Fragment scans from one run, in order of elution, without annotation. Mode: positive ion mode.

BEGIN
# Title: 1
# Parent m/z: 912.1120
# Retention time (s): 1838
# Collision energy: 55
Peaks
91.9859;1000
385.7890;842
411.4214;736
612.3337;832
END

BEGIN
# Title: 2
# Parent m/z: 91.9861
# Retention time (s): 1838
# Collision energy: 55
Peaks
63.4702;1000
69.6594;847
77.2170;921
END

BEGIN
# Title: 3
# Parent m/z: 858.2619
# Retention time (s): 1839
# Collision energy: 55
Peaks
94.8577;964
236.1052;873
278.3503;741
553.9404;1000
END

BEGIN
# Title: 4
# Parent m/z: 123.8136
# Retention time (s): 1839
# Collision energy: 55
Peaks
59.9171;885
67.3626;838
67.9059;848
120.0566;1000
END

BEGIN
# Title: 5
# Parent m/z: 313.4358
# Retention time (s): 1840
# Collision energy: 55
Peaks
53.4249;620
63.1103;583
64.7506;821
65.1974;661
93.8715;816
159.4932;698
167.4786;723
185.7896;806
248.5288;1000
250.2647;791
END

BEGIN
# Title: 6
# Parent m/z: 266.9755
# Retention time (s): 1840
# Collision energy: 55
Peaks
57.0027;686
62.2403;736
65.7137;714
89.4972;812
124.1371;804
134.4396;822
222.7150;1000
232.6571;833
242.3620;887
END

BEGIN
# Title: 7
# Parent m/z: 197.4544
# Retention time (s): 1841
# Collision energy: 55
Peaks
53.9584;886
61.9326;745
67.8615;1000
70.6152;838
72.6978;725
92.1646;936
149.0662;847
END

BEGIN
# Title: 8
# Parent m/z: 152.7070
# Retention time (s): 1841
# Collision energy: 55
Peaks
60.5180;877
132.5652;1000
137.2098;926
END

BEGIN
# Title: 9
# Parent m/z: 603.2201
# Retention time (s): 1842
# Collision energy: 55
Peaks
122.8931;935
148.0593;909
204.2593;877
227.9008;948
232.0455;765
325.9019;934
539.6302;1000
END

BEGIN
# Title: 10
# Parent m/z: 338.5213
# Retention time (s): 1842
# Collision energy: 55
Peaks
64.8648;844
69.0922;911
73.2436;800
78.1140;934
83.7842;875
100.4441;898
149.8475;815
150.3388;900
281.6067;1000
END

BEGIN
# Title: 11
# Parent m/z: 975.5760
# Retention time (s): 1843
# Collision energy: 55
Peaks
68.0128;665
80.0070;743
129.1578;690
218.1457;691
804.5278;1000
END

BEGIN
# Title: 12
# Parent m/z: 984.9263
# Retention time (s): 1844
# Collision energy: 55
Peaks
230.2620;789
377.0954;881
439.7553;780
444.6938;759
505.5826;782
569.9913;1000
END

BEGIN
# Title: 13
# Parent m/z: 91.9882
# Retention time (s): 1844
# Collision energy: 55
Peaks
53.8168;918
87.9805;1000
END

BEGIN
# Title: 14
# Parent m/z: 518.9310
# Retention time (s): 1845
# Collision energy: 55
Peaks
60.5119;704
67.3829;852
101.3565;813
127.0120;907
143.7395;1000
226.1355;957
END

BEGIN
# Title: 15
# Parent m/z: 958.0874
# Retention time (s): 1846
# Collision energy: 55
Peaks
91.9861;830
111.2260;827
113.2331;876
231.7815;1000
END

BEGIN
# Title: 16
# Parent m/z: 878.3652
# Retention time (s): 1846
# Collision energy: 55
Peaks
204.1474;864
313.7089;840
532.2726;875
663.8365;1000
END

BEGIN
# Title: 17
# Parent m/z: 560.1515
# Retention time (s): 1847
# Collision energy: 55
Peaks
98.0243;685
200.0431;938
333.9884;904
395.8352;1000
489.5718;990
END

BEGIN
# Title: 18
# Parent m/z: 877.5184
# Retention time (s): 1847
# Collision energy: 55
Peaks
416.1747;994
551.6408;1000
651.3342;882
742.4920;964
END

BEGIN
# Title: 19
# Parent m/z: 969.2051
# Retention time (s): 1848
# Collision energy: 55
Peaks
88.8629;646
229.9072;930
241.9663;1000
358.9426;836
795.6729;890
END

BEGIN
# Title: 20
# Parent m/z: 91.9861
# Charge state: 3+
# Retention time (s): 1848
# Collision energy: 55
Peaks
90.3880;779
96.9985;1000
107.8138;810
158.5255;862
219.4218;943
247.2736;997
END

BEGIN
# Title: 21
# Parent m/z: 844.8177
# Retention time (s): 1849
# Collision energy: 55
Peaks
74.9300;864
154.9265;700
171.7912;780
213.1657;839
365.1744;942
722.2710;1000
END

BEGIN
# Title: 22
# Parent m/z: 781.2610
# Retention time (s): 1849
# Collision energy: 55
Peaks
109.8505;832
198.1528;804
209.2324;786
237.7540;838
367.8723;1000
368.0834;997
497.3694;969
580.8230;1000
750.9890;933
END

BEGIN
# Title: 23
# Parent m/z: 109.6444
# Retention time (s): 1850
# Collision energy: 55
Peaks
60.8589;955
61.7581;737
62.1077;805
68.7768;820
69.9610;849
73.2633;897
75.5547;1000
88.6124;876
98.8892;949
103.6927;958
END

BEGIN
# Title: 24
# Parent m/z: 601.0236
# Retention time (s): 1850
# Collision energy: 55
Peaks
66.3193;776
67.7052;815
76.4798;796
93.7643;851
108.2111;823
145.8122;861
154.4210;729
268.5341;974
376.0703;779
387.5438;1000
462.7111;783
END

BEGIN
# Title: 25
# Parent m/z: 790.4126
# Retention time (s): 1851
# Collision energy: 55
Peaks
90.0330;809
90.9835;792
135.8673;787
251.1648;801
428.2504;1000
469.3271;999
761.6168;845
END

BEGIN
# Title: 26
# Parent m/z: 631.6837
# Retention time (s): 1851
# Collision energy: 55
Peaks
59.8638;797
61.7807;809
84.5028;964
125.2946;902
140.4643;940
152.2515;1000
158.8537;992
446.3545;970
END

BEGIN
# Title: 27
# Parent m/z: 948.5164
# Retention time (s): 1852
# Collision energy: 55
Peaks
113.0619;736
240.2148;780
593.8836;985
846.9196;1000
893.6143;839
END

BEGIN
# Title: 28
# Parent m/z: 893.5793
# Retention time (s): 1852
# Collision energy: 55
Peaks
135.0341;1000
265.7947;890
439.3795;803
669.3764;978
809.4329;918
END

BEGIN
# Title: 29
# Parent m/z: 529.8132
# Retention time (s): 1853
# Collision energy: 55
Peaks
50.1296;769
56.5857;733
56.6208;887
60.3598;899
66.8136;940
68.2537;912
74.5400;867
122.4349;897
124.0641;1000
196.3430;988
204.2728;920
231.3703;919
305.6952;924
END

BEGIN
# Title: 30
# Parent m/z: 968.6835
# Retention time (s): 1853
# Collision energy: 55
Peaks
162.9390;836
206.1568;874
284.7318;875
495.9709;845
927.8764;1000
END

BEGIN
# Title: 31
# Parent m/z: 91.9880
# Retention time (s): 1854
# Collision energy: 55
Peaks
66.3873;914
75.4239;894
82.1507;1000
82.7712;962
END

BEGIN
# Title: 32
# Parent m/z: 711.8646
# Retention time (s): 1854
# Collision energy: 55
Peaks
55.4104;728
59.7870;677
62.5379;695
103.7100;737
132.2043;815
284.6982;1000
644.6326;833
687.6777;978
END

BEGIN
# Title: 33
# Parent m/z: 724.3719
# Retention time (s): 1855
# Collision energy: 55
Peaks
72.9355;641
97.8986;714
103.0428;667
454.5520;816
462.1608;756
548.4499;1000
558.9851;702
END

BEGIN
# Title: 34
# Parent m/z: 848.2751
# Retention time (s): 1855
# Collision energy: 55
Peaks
133.1565;750
249.9880;798
631.2564;956
653.7946;862
787.4150;1000
788.9213;902
END

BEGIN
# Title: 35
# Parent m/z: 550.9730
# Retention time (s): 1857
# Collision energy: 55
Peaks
62.0654;720
105.0009;828
119.0466;796
382.8273;1000
END

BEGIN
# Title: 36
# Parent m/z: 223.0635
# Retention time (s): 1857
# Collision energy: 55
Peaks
52.8759;726
56.0980;773
59.1030;915
59.8189;885
60.0094;911
60.6242;797
70.8122;872
101.7722;924
102.9880;1000
169.7886;952
203.4727;909
END

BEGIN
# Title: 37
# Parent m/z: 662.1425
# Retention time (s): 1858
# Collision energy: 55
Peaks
91.9335;800
109.0616;806
242.9633;884
249.2968;1000
469.9306;842
END

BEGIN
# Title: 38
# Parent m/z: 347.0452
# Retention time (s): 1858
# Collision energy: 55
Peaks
94.0892;953
141.0857;904
155.1815;967
172.0570;938
249.0568;1000
END

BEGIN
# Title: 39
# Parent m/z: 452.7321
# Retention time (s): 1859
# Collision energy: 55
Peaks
115.1392;794
119.0507;897
319.9718;1000
380.2323;999
392.9865;830
END

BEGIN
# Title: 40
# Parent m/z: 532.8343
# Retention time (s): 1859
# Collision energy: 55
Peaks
51.2885;815
68.4064;812
77.7607;924
78.7800;823
79.9223;807
166.0349;944
409.9660;1000
END

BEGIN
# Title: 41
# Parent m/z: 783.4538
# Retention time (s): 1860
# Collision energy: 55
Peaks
57.2631;603
61.4464;677
77.4700;647
80.7270;712
83.6155;705
84.4575;638
123.8869;772
126.5392;707
128.1911;823
254.6984;771
398.5059;795
524.6821;872
542.1909;1000
END

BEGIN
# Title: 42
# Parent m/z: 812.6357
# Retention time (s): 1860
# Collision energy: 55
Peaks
74.0318;950
87.9868;801
100.8799;903
109.0161;781
129.1078;839
390.8735;917
423.4385;1000
END

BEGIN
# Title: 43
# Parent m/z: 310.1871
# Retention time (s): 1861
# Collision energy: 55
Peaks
68.9167;687
90.8655;784
91.9868;738
201.9396;751
241.2263;1000
267.8844;753
END

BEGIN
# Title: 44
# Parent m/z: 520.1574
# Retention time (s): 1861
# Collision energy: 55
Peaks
80.8926;772
100.9394;909
231.1095;931
498.0236;1000
END

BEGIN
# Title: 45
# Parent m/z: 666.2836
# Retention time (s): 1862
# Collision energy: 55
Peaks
52.7768;664
70.3439;804
75.2975;876
107.8211;772
158.3194;765
352.9981;788
357.1550;833
384.6311;932
399.5854;1000
430.2296;796
END

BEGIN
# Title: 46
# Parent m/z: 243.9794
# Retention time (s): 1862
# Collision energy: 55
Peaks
63.0733;861
111.0417;847
131.1479;858
190.0662;1000
END

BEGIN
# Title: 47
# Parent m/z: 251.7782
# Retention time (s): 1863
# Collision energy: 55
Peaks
50.9277;767
51.6930;734
51.7092;840
65.2030;1000
67.0053;936
78.6683;974
89.9728;949
110.6925;850
END

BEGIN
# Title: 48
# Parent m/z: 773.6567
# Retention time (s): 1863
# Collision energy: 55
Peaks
196.9579;851
203.8097;902
352.8998;917
443.1107;1000
642.2938;998
746.2498;981
END

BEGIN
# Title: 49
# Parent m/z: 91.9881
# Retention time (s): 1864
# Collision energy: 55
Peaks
66.2302;860
66.2459;1000
END

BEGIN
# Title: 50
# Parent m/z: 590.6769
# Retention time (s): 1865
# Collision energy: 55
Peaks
63.0367;660
193.8300;947
382.9845;899
403.4615;829
488.0900;1000
END

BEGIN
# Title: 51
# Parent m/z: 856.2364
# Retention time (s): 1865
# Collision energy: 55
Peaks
89.8697;916
100.1074;828
145.1750;753
474.3929;952
651.8890;1000
840.9482;910
END

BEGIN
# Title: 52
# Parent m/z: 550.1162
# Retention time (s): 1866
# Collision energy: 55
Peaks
76.2280;793
102.1565;1000
121.3908;774
332.1544;820
END

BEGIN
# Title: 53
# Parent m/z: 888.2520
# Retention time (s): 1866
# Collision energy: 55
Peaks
227.2728;880
255.2228;858
422.8535;809
437.3812;865
495.0076;821
519.5439;1000
END

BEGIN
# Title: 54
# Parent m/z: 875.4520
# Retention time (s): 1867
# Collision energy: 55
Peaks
62.4705;833
69.7493;752
91.6523;746
99.8371;913
106.3354;838
144.6240;1000
168.4245;964
232.5220;835
437.5495;999
819.6450;975
END

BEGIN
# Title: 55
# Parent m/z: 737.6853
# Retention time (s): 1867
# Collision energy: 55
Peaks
55.6476;749
63.4071;881
66.2537;702
81.2229;789
84.0057;804
90.4762;853
154.5788;1000
179.3188;814
310.0618;858
END

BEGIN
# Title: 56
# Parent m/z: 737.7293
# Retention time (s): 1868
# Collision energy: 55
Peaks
68.0198;862
88.9155;813
116.4329;992
143.0447;1000
149.7791;955
192.2500;874
END

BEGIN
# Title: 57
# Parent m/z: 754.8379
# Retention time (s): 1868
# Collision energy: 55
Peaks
149.1049;862
168.8461;860
308.7839;1000
735.8807;960
END

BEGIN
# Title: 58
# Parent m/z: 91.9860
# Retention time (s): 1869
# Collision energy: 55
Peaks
52.8005;915
88.1120;1000
END

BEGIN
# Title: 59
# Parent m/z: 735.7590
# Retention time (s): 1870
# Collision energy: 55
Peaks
54.0033;710
56.1307;705
58.5012;714
76.4403;803
86.9308;917
103.1747;893
120.4976;862
128.3021;806
153.5197;913
168.3774;1000
257.7094;942
END

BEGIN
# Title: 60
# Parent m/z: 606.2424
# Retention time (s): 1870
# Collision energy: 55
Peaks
124.0597;1000
130.1502;818
207.8015;722
249.0199;756
337.1015;826
END

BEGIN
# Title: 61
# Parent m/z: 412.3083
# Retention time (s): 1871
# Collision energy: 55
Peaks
86.1044;868
98.1311;742
109.9571;858
147.1208;952
168.9599;990
181.2225;1000
END

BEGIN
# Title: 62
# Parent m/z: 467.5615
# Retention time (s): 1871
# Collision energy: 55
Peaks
51.7732;1000
56.6046;678
59.6656;812
65.1776;798
66.4392;749
72.3249;869
76.2397;869
139.8413;834
156.9883;959
359.8343;806
END

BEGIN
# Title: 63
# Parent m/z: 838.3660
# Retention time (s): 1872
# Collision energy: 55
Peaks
111.8435;664
125.9581;745
185.8913;900
187.8836;812
444.9341;818
616.8597;1000
END

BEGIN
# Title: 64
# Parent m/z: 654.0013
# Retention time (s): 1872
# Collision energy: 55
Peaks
52.6933;863
57.2180;752
67.0095;729
97.5862;906
110.0251;888
142.5452;843
175.3589;815
205.7131;1000
372.2115;922
END

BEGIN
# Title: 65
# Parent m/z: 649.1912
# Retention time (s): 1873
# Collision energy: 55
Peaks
53.4015;606
71.7634;707
73.6237;693
75.4393;726
84.9321;736
91.7429;682
113.3614;861
129.3689;905
163.9417;750
277.5431;1000
440.3395;860
END

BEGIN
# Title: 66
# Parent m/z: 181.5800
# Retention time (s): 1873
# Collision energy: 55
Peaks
51.7344;709
65.4947;1000
85.2559;816
93.7180;796
END

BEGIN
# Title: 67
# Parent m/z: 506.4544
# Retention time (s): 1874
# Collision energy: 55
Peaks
53.5949;665
54.1107;614
62.7675;705
68.4455;813
69.1396;726
76.2298;865
81.5919;819
99.1900;743
99.7907;846
102.0149;681
103.5051;886
109.4101;810
203.9369;957
215.6467;896
285.5411;1000
END

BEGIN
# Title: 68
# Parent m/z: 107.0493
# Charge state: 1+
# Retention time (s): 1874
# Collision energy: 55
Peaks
53.3076;899
56.9141;1000
58.4032;858
62.5510;886
END

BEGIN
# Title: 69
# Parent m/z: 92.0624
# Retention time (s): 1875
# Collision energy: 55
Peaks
56.4894;1000
67.6112;892
69.9781;869
END

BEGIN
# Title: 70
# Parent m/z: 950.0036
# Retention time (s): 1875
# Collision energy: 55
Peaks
84.6500;810
89.5744;878
123.6506;854
128.6774;939
140.8789;947
167.3428;806
654.2446;1000
END

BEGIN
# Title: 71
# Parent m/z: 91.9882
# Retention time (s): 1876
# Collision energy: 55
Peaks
65.8331;979
67.7747;982
81.5843;1000
END

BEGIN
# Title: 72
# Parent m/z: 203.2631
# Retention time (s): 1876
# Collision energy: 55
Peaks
51.9310;636
69.5128;851
72.3215;958
84.3237;1000
93.5521;816
96.3121;833
102.7562;950
END

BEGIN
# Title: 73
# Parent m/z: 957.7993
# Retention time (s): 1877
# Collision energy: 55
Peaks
110.1332;1000
217.0878;904
295.1049;811
677.9428;879
803.7203;840
END

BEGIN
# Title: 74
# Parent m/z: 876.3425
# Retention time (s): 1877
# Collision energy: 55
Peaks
140.8264;878
224.8058;962
251.8957;711
347.7006;777
411.1950;884
678.2389;1000
787.8596;967
END

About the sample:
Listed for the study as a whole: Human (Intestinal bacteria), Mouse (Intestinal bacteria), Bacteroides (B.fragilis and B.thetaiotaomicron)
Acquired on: Thermo Q-Exactive HF
Preparation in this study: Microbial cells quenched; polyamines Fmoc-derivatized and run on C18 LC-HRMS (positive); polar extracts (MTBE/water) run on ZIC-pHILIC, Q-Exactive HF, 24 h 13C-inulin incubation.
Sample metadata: treatment: 13C-labelled inulin tracer; material: culture medium supernatant; time: 24 h; method: Fmoc-derivatization-LC-HRMS
Study: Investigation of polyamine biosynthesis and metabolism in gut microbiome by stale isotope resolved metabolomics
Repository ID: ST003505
